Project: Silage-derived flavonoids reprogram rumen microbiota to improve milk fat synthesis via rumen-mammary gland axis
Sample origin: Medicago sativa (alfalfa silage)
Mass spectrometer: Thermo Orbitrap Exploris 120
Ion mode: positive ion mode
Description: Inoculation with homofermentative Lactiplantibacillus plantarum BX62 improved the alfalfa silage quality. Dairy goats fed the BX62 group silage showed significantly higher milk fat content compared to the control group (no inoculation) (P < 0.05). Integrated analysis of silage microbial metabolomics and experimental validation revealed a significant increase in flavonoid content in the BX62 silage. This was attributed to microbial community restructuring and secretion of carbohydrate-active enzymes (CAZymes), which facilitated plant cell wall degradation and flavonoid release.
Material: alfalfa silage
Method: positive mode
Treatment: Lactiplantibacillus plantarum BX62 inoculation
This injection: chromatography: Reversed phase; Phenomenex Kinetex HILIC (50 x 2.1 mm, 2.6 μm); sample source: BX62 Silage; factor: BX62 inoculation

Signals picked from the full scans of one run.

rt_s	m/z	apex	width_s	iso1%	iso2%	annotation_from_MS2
190	195.1378	1.4e7	3	13	-	C12H19O2+
190	309.2060	1.1e7	7	19	-	C18H29O4+
190	331.1540	1.9e7	3	20	-	C19H23O5+
191	449.1080	1.1e7	3	22	-
191	326.2325	9.8e6	4	19	-	C18H32NO4+
192	311.1466	7.0e7	3	16	2
192	364.1980	2.1e7	3	17	-	C17H26N5O4+
192	289.1645	1.7e7	3	16	-	C14H25O6+
192	237.1848	1.2e7	3	17	-	C15H25O2+
192	327.1206	1.2e7	3	16	6
192	295.1879	1.8e7	4	16	-
193	336.1839	6.4e7	3	16	4	C15H30NO5S+
194	295.1516	1.7e7	4	12	-
194	545.1269	9.7e6	3	26	-
195	84.0806	8.6e7	4	-	-	C5H10N+
195	102.0912	1.1e7	13	-	-	C5H12NO+
195	250.1471	4.7e7	3	11	5	C11H24NO3S+
195	593.1505	3.0e7	3	29	6
195	314.1387	2.0e7	3	21	-	C18H20NO4+
196	607.2155	1.4e7	3	33	-
196	387.1440	1.3e7	4	22	-
196	411.1916	1.0e7	3	25	-
197	616.2658	2.6e7	3	37	9
197	213.1484	1.4e7	3	12	-	C12H21O3+
197	253.1410	1.0e7	3	15	-
198	255.1566	4.4e7	3	13	-
198	215.1640	3.1e7	3	12	-
198	350.2186	2.8e7	3	18	2	C17H28N5O3+
198	315.0863	2.2e7	3	17	-	C17H15O6+
198	179.1428	1.3e7	3	13	-
198	197.1535	1.7e7	3	12	-
198	233.1746	1.3e7	3	13	-
199	348.0900	1.7e7	3	19	4
199	267.1202	4.6e7	3	13	1
199	345.1696	1.9e7	3	20	-	C20H25O5+
200	397.1469	1.4e7	3	19	-
201	309.2057	2.0e7	15	-	-	C18H29O4+
202	315.0862	2.5e7	3	17	-
202	247.1326	1.1e7	3	18	-
202	600.2703	7.6e7	4	38	8
202	367.2090	4.4e7	17	20	-	C18H32NaO6+
203	209.1534	2.8e7	3	13	-	C13H21O2+
203	277.1772	1.8e7	3	16	-
203	285.0756	2.0e7	4	18	-
204	246.2425	2.0e8	4	15	1	C14H32NO2+
204	290.2688	9.1e7	3	18	2
204	334.2950	1.5e7	4	20	-	C18H40NO4+
204	255.0650	5.4e7	3	16	2
204	291.1201	1.0e7	6	14	-
205	317.0653	2.1e8	3	18	2	C16H13O7+
205	614.2862	1.1e7	3	38	8
206	369.2248	2.5e7	5	18	3
206	202.2164	2.2e7	4	13	-
206	249.1096	3.9e7	3	13	-
206	227.1276	1.9e7	3	14	-	C12H19O4+
206	347.2427	1.0e7	5	19	-	C18H35O6+
206	84.0806	1.2e8	8	-	-	C5H10N+
207	584.2753	6.7e7	3	39	8
207	211.1691	6.1e7	3	14	-	C13H23O2+
207	193.1585	3.0e7	3	14	-
207	175.1479	1.8e7	4	14	-	C13H19+
207	303.0498	1.2e7	3	14	-
208	191.1429	3.1e7	4	13	-	C13H19O+
208	327.2159	1.0e7	10	-	-
208	287.0547	3.0e8	2	16	2
209	527.1547	1.3e7	2	26	7
210	471.2199	1.1e7	3	21	-
210	84.0806	1.2e8	4	-	-	C5H10N+
210	251.1252	1.1e8	3	13	1
210	229.1432	5.4e7	3	13	-
210	211.1327	1.8e7	3	14	-	C12H19O3+
210	267.0991	1.8e7	3	13	6
210	271.1902	1.2e7	3	17	-	C15H27O4+
211	365.1932	1.6e7	4	19	-
211	331.0807	1.1e9	4	19	3
213	385.2926	1.3e7	6	23	-
213	84.0806	1.2e8	7	-	-	C5H10N+
214	279.1929	8.0e7	3	15	1
214	221.1898	2.4e7	3	16	-
214	203.1792	1.2e7	3	15	-	C15H23+
214	307.2631	1.0e7	8	23	-
215	383.2767	3.0e7	10	21	-
215	102.0912	2.1e7	2	-	-	C5H12NO+
215	85.0759	1.2e7	2	-	-
215	291.1203	1.2e7	3	17	-
215	301.0702	6.9e8	4	18	2
215	381.2611	1.9e7	5	24	-
217	317.0655	1.1e7	5	17	-
218	84.0806	1.3e8	5	6	-	C5H10N+
218	277.1772	6.5e7	3	16	1
218	363.2505	2.4e7	3	21	2
218	272.2218	2.0e7	3	17	-
218	219.1742	1.2e7	3	16	-
218	305.2473	9.8e6	4	23	-
219	271.0598	7.6e8	3	17	2
219	298.1436	2.9e7	3	19	2	C18H20NO3+
219	102.0912	1.3e7	2	-	-	C5H12NO+
220	287.0549	1.2e8	4	16	2
220	406.3527	1.4e7	4	22	-	C22H48NO5+
220	313.0706	1.0e7	3	21	-	C17H13O6+
220	181.1222	6.0e7	3	13	-	Dihydroactinidiolide, C11H16O2 [M+H]+
221	362.3264	9.7e7	3	21	3	C20H44NO4+
221	274.2737	1.0e9	4	17	2
221	318.3000	4.8e8	4	20	2
221	80.0494	1.4e7	63	-	-
222	299.0913	2.6e7	3	17	-	C17H15O5+
223	84.0807	1.3e8	2	-	-	C5H10N+
224	293.2110	8.7e7	5	20	2
224	275.2004	7.0e7	5	21	2
224	679.4394	2.3e7	3	42	-
224	195.1378	9.7e6	4	10	-	C12H19O2+
224	230.2477	1.3e8	3	15	1
224	346.2587	9.8e7	5	19	2	C18H36NO5+
224	367.1880	3.5e7	5	22	7
224	269.0809	1.8e7	3	16	-
225	959.5210	1.5e7	4	56	18
225	235.1692	2.8e7	6	16	-
225	331.2479	2.5e7	6	19	-
226	256.2635	1.2e7	4	15	-
227	345.0969	2.9e7	3	21	4
227	973.5005	2.0e7	3	53	18
227	102.0912	1.9e7	3	6	-	C5H12NO+
227	272.2584	1.6e7	3	18	-	C16H34NO2+
227	347.1829	1.4e7	5	-	-
228	355.2460	1.3e7	3	20	-
228	84.0807	1.3e8	2	-	-	C5H10N+
228	313.2373	1.6e7	7	21	-
229	349.1986	2.1e7	12	19	-
229	827.4425	1.7e7	4	46	14
230	295.2267	3.1e7	8	21	2	C18H31O3+
231	353.2300	9.1e7	13	21	2
231	369.2038	1.3e7	3	18	6
231	348.2745	3.5e7	3	21	3
232	311.2210	3.7e7	7	16	2
232	369.2977	1.9e7	3	23	3
232	271.2268	1.6e7	3	19	-
232	235.2055	1.1e7	3	18	-
232	253.2161	1.7e7	3	18	-
232	293.2838	1.3e7	3	20	-
232	291.2681	1.2e7	6	24	-
233	351.2140	2.6e8	7	20	-	C18H32NaO5+
233	302.2690	2.9e7	3	18	-	C17H36NO3+
233	102.0912	2.5e7	3	6	-	C5H12NO+
233	85.0759	1.3e7	3	-	-
233	290.2689	1.2e7	4	-	-
234	235.1692	4.1e7	4	15	1
234	446.2763	1.3e7	4	24	-
234	84.0806	1.3e8	4	-	-	C5H10N+
235	199.0753	3.4e7	3	13	-	C13H11O2+
235	365.2662	1.4e7	4	20	-
235	390.3577	2.7e7	3	24	4
235	331.2479	1.5e7	4	21	-
236	346.3315	1.4e8	3	21	3
236	367.2818	2.6e7	3	21	-
236	307.2630	1.0e7	3	23	-
236	302.3052	3.0e8	3	19	2
236	291.1955	5.1e7	5	18	-
236	331.1879	2.3e7	4	21	-
236	307.1902	1.2e7	3	19	-
236	289.1798	1.1e7	3	19	-
237	258.2790	2.3e7	3	17	-
237	624.4834	2.0e7	3	42	-
237	646.5255	1.1e7	4	44	-
237	660.5773	9.7e6	3	39	-	C38H78NO7+
238	102.0912	3.6e7	2	4	-	C5H12NO+
238	85.0759	1.9e7	3	-	-
238	316.2841	1.7e9	5	20	2
239	626.4991	2.2e7	4	36	-
239	279.1566	1.5e7	3	17	-
239	628.4787	1.7e7	2	41	8
239	335.1831	1.4e7	3	21	-
239	628.5146	1.9e7	5	38	-
239	658.5257	1.2e7	4	41	-
239	277.1796	1.0e7	3	21	-	C17H25O3+
240	307.1902	1.1e7	3	-	-
241	335.2193	3.2e7	7	20	-
241	277.2162	2.2e7	6	20	-	C18H29O2+
241	84.0806	1.3e8	4	7	-	C5H10N+
241	309.2061	3.6e7	3	19	-
241	291.1955	3.4e7	3	19	-
241	331.1879	2.7e7	3	19	-
242	430.2813	1.6e7	3	25	-
242	298.2740	3.7e7	4	19	-
243	280.2634	1.8e7	4	21	-	C18H34NO+
243	355.2458	1.1e7	3	19	-
244	84.0806	1.3e8	2	-	-	C5H10N+
244	279.2318	3.4e7	4	20	2	C18H31O2+
244	337.2351	2.8e7	3	20	2
244	297.2423	1.8e7	8	22	-	C18H33O3+
245	300.2896	9.7e7	4	20	1
245	621.4365	1.3e7	3	39	9	C36H61O8+
247	318.3001	1.3e8	4	21	2
248	365.2298	2.1e7	7	19	-
249	379.2453	7.0e7	5	22	1
249	321.2423	2.6e7	4	21	-
249	374.2900	2.0e7	4	23	3	C20H40NO5+
249	627.2815	1.8e7	3	41	9
249	415.2115	1.2e7	3	26	-
249	459.3833	1.6e7	3	32	5
249	825.4265	1.4e7	5	46	15
249	84.0807	1.1e8	2	-	-	C5H10N+
250	354.2634	1.1e7	3	19	-	C20H36NO4+
251	333.2033	3.4e8	4	19	-
251	275.2003	1.3e8	4	20	2	C18H27O2+
251	293.2110	9.1e7	4	19	2	C18H29O3+
251	328.2481	4.0e7	5	22	2	C18H34NO4+
251	235.1691	3.9e7	3	15	-
251	349.1774	3.3e7	4	20	5
251	257.1898	1.7e7	3	19	-
251	643.4181	1.3e7	3	42	-
251	418.3890	1.1e7	4	23	-
251	374.3626	4.4e7	4	23	3
252	84.0806	1.3e8	4	-	-	C5H10N+
252	330.3365	8.4e7	4	21	2	C20H44NO2+
252	313.2372	3.1e7	4	19	-	C18H33O4+
252	335.2192	9.9e7	4	20	2
252	277.2160	4.1e7	5	20	2
252	295.2266	3.1e7	6	20	2
252	102.0911	2.1e7	3	6	-	C5H12NO+
254	349.1983	1.8e7	3	19	-
254	377.2298	1.0e7	9	21	-
255	381.2613	2.4e7	6	22	-
255	291.1953	5.1e7	3	21	-
255	400.3784	2.2e7	4	26	3	C24H50NO3+
255	337.2351	7.1e7	3	20	2
255	279.2317	5.5e7	3	19	2	C18H31O2+
255	356.3522	4.8e7	5	24	3	C22H46NO2+
255	315.2528	3.5e7	3	19	2
255	297.2423	2.5e7	3	20	-	C18H33O3+
255	569.2759	1.4e7	3	38	8
257	299.2579	3.1e7	4	21	2
257	317.2687	1.3e7	4	20	-
258	102.0912	2.4e7	3	-	-	C5H12NO+
258	84.0807	1.2e8	2	-	-	C5H10N+
258	330.2638	1.8e7	5	20	-
258	945.5322	1.1e7	8	-	-
258	317.1722	1.1e7	3	16	-
259	331.1878	3.5e7	3	21	-
259	309.2059	2.5e7	3	20	-
259	319.2266	2.3e7	5	21	-
259	359.2192	1.0e7	4	20	7
260	943.5259	6.0e7	8	53	-
260	342.3729	9.8e6	4	24	-
261	381.2614	2.4e7	5	18	-
262	84.0806	1.3e8	5	-	-	C5H10N+
262	278.2477	2.6e7	4	20	2	C18H32NO+
262	443.3885	2.2e7	3	30	5
262	363.2507	1.3e7	7	21	-
262	965.5078	1.3e7	10	-	-
262	501.3916	1.1e7	3	30	8
263	311.2217	1.3e7	4	22	-
264	102.0912	2.5e7	2	5	-	C5H12NO+
264	323.2580	1.0e7	5	21	-
264	85.0759	9.7e6	2	-	-
264	331.1879	1.5e7	3	20	-
265	339.2508	2.5e7	3	20	-
265	609.2709	1.7e7	3	39	-
266	307.2268	1.4e7	4	-	-	C19H31O3+
266	342.2634	1.2e7	3	20	-
266	317.2687	1.1e7	3	21	-
266	347.2192	4.5e7	4	21	-
266	308.2217	2.2e7	7	-	-	C18H30NO3+
267	293.2110	2.3e8	4	19	2
267	315.1928	2.1e8	4	20	2
267	219.1742	1.0e8	3	16	1
267	333.2035	3.7e7	3	18	-
267	325.2735	1.2e7	5	18	-
267	342.3001	3.0e7	4	24	3	C20H40NO3+
267	607.3972	1.3e7	3	37	10
267	331.1671	1.2e7	4	22	8
267	553.4250	7.5e7	3	39	8	C36H57O4+
267	381.2624	1.8e7	3	22	-
267	349.2351	1.3e7	4	-	-
267	441.3728	9.8e6	3	31	-
268	277.2159	4.4e8	3	20	2
268	275.2005	1.2e8	4	20	2	C18H27O2+
268	358.3678	3.4e7	5	23	4	C22H48NO2+
268	402.3942	1.1e7	4	25	-
268	323.2215	1.0e7	3	20	-
268	84.0806	1.3e8	8	-	-	C5H10N+
268	102.0912	2.6e7	2	-	-	C5H12NO+
268	335.2579	2.1e7	3	23	-	C21H35O3+
268	85.0759	1.2e7	2	-	-
268	375.2506	1.1e7	3	22	-
269	351.2511	1.0e7	3	21	-	C21H35O4+
270	797.4680	2.8e7	5	46	14
270	283.1840	1.6e8	3	18	2
270	305.1659	1.5e8	3	18	2
270	321.1399	1.1e7	3	19	7
271	153.0483	4.5e7	3	8	-
271	213.1058	1.0e7	3	13	-
272	623.2503	1.3e7	3	40	-	C35H35N4O7+
272	84.0806	1.2e8	6	-	-	C5H10N+
272	280.2633	2.4e7	4	20	-	C18H34NO+
272	296.2582	2.1e7	4	19	-	C18H34NO2+
273	200.2008	2.4e7	3	13	-
273	102.0912	1.6e7	2	-	-	C5H12NO+
273	382.2950	1.5e7	3	22	-
273	1069.5575	1.2e7	6	66	-
273	361.2348	1.1e8	3	22	-	C20H34NaO4+
273	279.2317	1.0e8	3	20	2
273	321.2423	4.8e7	4	23	2	C20H33O3+
273	303.2317	3.1e7	3	22	2
273	356.2794	2.5e7	4	23	-	C20H38NO4+
273	384.3109	1.4e7	3	21	-	C22H42NO4+
273	281.2110	1.3e7	3	18	-
273	235.1691	9.7e6	3	17	-
274	337.2735	1.9e7	4	18	-
274	341.2686	1.7e7	4	21	-
275	337.2373	3.1e7	3	23	-
275	359.2192	1.6e7	3	22	-
275	323.2580	1.5e7	10	23	-
275	319.2259	1.2e7	3	19	-
275	291.1954	1.1e7	3	20	-
276	278.2194	1.7e7	6	12	-
276	328.2844	9.9e7	3	20	2	C19H38NO3+
277	365.2676	5.2e7	4	23	-	C22H37O4+
277	343.2842	2.7e7	3	22	-
277	307.2630	2.2e7	3	21	-
277	325.2736	1.5e7	3	21	-
277	295.2266	1.4e8	5	20	2	C18H31O3+
277	84.0806	1.2e8	6	-	-	C5H10N+
277	277.2160	8.7e7	6	-	-
277	317.2085	6.7e7	5	19	2
277	390.3002	2.0e7	4	28	3	FA 18:4 amide of leucine, C24H39NO3 [M+H]+
278	367.2840	3.9e7	4	23	3	C22H39O4+
278	102.0912	3.3e7	2	6	-	C5H12NO+
278	85.0759	1.5e7	2	-	-
279	327.2893	1.0e7	4	-	-
280	291.2317	1.2e8	3	21	2	C19H31O2+
280	329.2086	2.7e7	3	20	-
280	424.3054	1.2e7	3	30	-	C24H42NO5+
280	307.2266	7.0e7	3	21	2	C19H31O3+
280	279.2317	6.7e7	3	20	-	C18H31O2+
280	383.2791	5.1e7	3	23	3	C22H39O5+
280	297.2422	4.9e7	3	21	2	C18H33O3+
281	319.2243	5.8e7	3	20	2
281	363.2506	3.4e7	4	23	-
281	623.2503	2.8e7	3	42	-
281	423.2717	1.3e7	3	23	-
281	275.2004	1.3e7	4	21	-	C18H27O2+
281	339.2530	2.1e7	3	23	-
281	281.2473	6.5e7	3	20	2	C18H33O2+
281	361.2349	1.3e7	3	22	-
281	320.2557	1.0e7	3	17	-
282	263.2368	5.5e7	3	19	2	C18H31O+
282	429.3726	3.3e7	13	-	-	C29H49O2+
282	339.2892	2.8e7	4	23	-
282	379.2819	2.6e7	3	23	3
282	245.2262	1.1e7	3	18	-	C18H29+
282	298.2739	1.1e7	7	21	-	C18H36NO2+
282	116.0705	9.7e6	172	-	-	C5H9NO2 [M+H]+
283	607.2546	3.4e8	4	39	9
283	84.0806	1.3e8	10	-	-	C5H10N+
283	102.0912	2.5e7	4	5	-	C5H12NO+
283	85.0759	1.0e7	2	-	-
284	410.3264	1.3e7	3	29	-	C24H44NO4+
284	392.3159	1.0e7	3	27	-	FA 18:3 amide of leucine, C24H41NO3 [M+H]+
285	322.2737	9.4e7	3	22	2	C20H36NO2+
286	293.2474	6.6e7	3	22	2
286	441.3726	4.5e7	3	32	6	Soyaspongenol C, C30H48O2 [M+H]+
286	423.3621	1.1e7	3	30	-
286	430.3760	1.0e7	13	-	-
287	219.1742	1.8e7	3	14	-
287	305.2472	3.6e8	3	22	3
287	321.2421	2.1e8	3	22	3
287	343.2242	6.4e7	3	23	-
287	275.2004	2.8e7	3	18	2
287	366.3002	1.5e7	3	23	-
287	85.0759	1.2e7	3	-	-
287	609.4880	1.2e7	2	45	11
287	345.2400	3.3e7	3	23	3
288	364.2844	1.1e7	3	22	-
289	349.2736	4.8e7	3	24	3	C22H37O3+
289	309.2423	4.1e7	4	21	2	C19H33O3+
289	331.2243	9.9e6	4	20	-
290	444.3110	9.7e6	3	30	-	C27H42NO4+
291	228.2320	8.1e7	3	15	1	C14H29NO [M+H]+
291	102.0911	3.2e7	2	5	-	C5H12NO+
291	601.4252	2.3e7	5	43	12
291	85.0758	1.4e7	2	-	-
291	621.2707	5.2e7	3	41	9
291	341.3048	2.1e7	3	23	-	C21H41O3+
291	299.2580	1.5e7	3	20	-
292	283.2629	3.4e7	3	22	2
292	412.3421	3.0e7	3	28	3	C24H46NO4+
292	311.2578	2.3e7	3	20	-
292	394.3314	1.9e7	4	26	3	C24H44NO3+
292	667.3123	1.5e7	3	40	12
292	265.2523	1.2e7	3	20	-	C18H33O+
293	307.2628	3.7e8	3	22	3
293	549.2492	2.3e8	3	38	7
293	347.2556	1.9e7	4	21	-
293	261.2211	1.8e7	3	19	-
293	325.2736	1.2e7	3	20	-	C20H37O3+
294	102.0911	3.4e7	1	-	-	C5H12NO+
294	85.0758	1.6e7	2	-	-
294	254.2477	1.2e7	3	18	-
294	319.2630	1.1e7	3	21	-	C21H35O2+
294	295.2629	8.9e7	3	21	2
